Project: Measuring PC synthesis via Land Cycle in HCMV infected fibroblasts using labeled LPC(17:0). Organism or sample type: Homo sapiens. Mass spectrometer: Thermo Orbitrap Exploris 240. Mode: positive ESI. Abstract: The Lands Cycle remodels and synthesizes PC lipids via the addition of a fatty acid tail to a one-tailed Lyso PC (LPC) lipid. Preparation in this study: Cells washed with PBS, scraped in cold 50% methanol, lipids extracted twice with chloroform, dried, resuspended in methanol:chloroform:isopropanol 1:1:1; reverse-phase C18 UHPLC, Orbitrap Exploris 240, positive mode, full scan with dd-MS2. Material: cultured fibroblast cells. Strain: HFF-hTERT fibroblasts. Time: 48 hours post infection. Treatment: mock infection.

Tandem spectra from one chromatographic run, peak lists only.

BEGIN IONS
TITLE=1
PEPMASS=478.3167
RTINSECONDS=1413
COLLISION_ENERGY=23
460.6539 18
457.0834 20
335.6556 20
276.2397 18
203.0852 100
164.9326 20
142.8599 18
86.9478 18
END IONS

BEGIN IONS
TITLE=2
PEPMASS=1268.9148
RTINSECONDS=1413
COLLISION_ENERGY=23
467.6711 100
451.5044 93
337.9991 89
301.7841 83
266.2516 97
202.0048 81
141.1473 93
END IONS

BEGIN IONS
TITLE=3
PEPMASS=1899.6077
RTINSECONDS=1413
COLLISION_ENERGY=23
636.7023 75
552.8587 81
417.4370 79
372.0838 100
199.6295 75
196.3103 81
152.5865 83
END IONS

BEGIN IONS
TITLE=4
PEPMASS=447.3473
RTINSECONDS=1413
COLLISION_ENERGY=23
311.8870 87
273.9154 82
226.8606 71
200.9695 74
154.9763 100
112.9309 83
END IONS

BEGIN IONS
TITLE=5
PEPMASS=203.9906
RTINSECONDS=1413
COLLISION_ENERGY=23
203.9904 100
110.8547 18
48.9597 17
END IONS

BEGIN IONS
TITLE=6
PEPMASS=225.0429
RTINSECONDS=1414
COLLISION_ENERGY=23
225.0428 100
151.1228 27
86.0676 24
END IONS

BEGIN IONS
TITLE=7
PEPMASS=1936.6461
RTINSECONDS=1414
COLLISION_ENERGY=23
1640.1561 88
1345.7845 86
1255.2306 83
460.4940 89
449.5914 79
386.1581 83
385.0164 78
343.7988 93
337.9220 95
324.5246 100
304.6668 76
234.6787 92
218.1711 88
188.3558 93
158.0260 75
END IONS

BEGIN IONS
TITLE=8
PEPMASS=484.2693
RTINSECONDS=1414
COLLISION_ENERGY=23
484.2754 100
441.3825 50
370.7370 53
352.0116 54
242.2363 56
172.9066 55
171.0773 50
END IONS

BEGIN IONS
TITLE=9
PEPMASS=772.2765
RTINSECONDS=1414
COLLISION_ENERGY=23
587.6989 74
476.5152 100
179.0695 94
134.0062 76
END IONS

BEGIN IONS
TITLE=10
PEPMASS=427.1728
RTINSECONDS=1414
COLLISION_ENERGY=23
427.1733 100
362.3026 23
295.9344 23
227.0845 23
209.9139 26
54.9756 25
END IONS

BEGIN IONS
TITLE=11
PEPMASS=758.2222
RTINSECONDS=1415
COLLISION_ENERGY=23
758.2266 8
703.9113 4
703.8244 4
503.1068 56
429.0888 62
415.0362 40
369.1208 4
359.0283 38
356.0713 5
355.0702 50
341.0186 8
299.0617 100
297.1725 3
295.1034 9
281.0508 32
261.2076 4
239.0946 25
225.0427 10
221.0843 17
167.0559 11
149.0451 13
96.9872 4
END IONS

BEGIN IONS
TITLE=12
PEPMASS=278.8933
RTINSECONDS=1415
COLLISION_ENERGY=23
181.9940 97
104.1286 100
63.0710 98
59.0209 95
END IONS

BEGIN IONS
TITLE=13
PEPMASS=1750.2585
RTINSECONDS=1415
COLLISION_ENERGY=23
1293.1139 57
757.8788 51
465.4696 57
374.6064 53
202.0888 100
156.8590 51
END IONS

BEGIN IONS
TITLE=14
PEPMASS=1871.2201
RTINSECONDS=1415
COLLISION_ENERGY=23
1791.0776 81
582.8956 70
504.8755 100
428.9922 65
240.6560 67
181.5185 69
175.2630 68
151.7225 74
END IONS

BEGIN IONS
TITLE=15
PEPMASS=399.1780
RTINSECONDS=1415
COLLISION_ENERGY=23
399.1775 100
318.2198 3
115.9754 2
61.0052 3
END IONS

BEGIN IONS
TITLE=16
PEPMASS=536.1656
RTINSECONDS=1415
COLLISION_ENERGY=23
503.1085 41
479.5264 19
415.0373 73
388.9794 18
299.0617 100
281.0513 35
116.8552 20
89.0780 21
END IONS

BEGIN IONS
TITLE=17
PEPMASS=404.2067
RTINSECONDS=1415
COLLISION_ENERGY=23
221.2512 90
201.9548 76
201.9428 83
197.0737 84
137.9578 99
116.9775 92
103.8816 100
77.8916 90
51.9423 92
END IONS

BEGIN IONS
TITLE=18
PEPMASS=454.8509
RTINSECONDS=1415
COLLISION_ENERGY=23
433.6658 82
433.2243 70
363.1422 64
363.1039 63
355.0642 64
344.9552 59
295.1565 63
292.1040 63
244.9353 71
240.1710 70
141.0314 58
90.9766 100
65.9660 60
END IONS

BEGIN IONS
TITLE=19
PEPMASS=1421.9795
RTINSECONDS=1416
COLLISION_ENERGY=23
1421.9832 100
1156.3533 14
898.0344 17
579.3632 14
420.1380 15
301.0051 13
203.0703 14
153.9802 13
END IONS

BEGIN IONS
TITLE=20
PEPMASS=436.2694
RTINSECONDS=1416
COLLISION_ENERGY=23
261.0674 96
122.8801 100
102.9216 86
57.0078 93
END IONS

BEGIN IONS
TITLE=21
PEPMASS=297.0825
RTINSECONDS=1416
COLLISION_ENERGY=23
260.2143 92
71.9999 100
67.8859 96
END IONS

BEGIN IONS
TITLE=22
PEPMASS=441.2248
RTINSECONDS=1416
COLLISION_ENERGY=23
441.2246 100
285.0361 4
144.0107 4
74.9260 5
73.0685 4
63.0356 4
63.0334 3
62.9731 4
58.0246 4
58.0123 4
END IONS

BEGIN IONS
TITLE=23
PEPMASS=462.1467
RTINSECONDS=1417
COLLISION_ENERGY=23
207.4986 86
177.8262 88
136.7228 88
128.9410 91
118.5427 85
90.6947 92
67.5959 91
56.1311 100
52.9478 97
END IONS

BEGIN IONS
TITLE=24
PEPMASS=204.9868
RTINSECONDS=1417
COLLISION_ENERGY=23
204.9871 100
109.9716 11
70.9699 12
END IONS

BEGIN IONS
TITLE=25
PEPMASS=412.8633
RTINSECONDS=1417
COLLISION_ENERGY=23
282.9064 100
243.7550 57
237.0571 54
234.9373 57
159.0215 52
142.9588 53
142.8168 60
108.0266 51
101.8769 59
99.1368 58
96.1167 57
73.9153 51
END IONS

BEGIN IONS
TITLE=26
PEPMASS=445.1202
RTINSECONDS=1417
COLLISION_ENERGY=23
359.0284 100
328.2093 48
177.0039 53
END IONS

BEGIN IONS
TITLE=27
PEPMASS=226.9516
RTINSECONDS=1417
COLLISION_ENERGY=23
121.5556 81
103.8372 100
92.5260 81
64.1763 85
58.0595 91
53.1436 98
END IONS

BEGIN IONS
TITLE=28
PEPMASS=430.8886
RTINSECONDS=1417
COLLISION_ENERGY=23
361.0262 100
360.0276 43
326.7891 39
119.1429 35
END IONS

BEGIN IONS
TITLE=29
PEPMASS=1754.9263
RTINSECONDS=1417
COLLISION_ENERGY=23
1345.8202 100
1082.2559 85
817.4548 88
299.1444 75
224.4633 75
204.1378 83
191.6000 75
162.4438 86
153.3139 84
END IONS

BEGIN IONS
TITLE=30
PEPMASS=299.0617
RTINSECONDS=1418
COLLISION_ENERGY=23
299.0612 100
225.1272 97
206.6293 53
164.2675 69
112.7094 65
98.5364 67
74.7183 60
70.8420 66
59.3179 59
57.4008 60
56.0981 56
53.1053 64
51.2368 50
END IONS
